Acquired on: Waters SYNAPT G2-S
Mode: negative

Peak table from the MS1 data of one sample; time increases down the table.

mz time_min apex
379.854 14.15 1.6e2
377.857 14.21 2.0e2
178.949 14.21 1.3e2
240.871 14.27 2.5e2
107.050 14.27 1.7e2
376.878 14.35 1.9e2
595.805 14.40 2.1e2
582.882 14.40 2.0e2
458.883 14.40 1.5e2
113.989 14.40 1.4e2
462.877 14.40 1.1e2
248.900 14.48 3.2e2
309.868 14.48 2.0e2
245.860 14.54 4.3e2
543.824 14.54 3.3e2
244.880 14.54 2.3e2
428.798 14.62 1.5e2
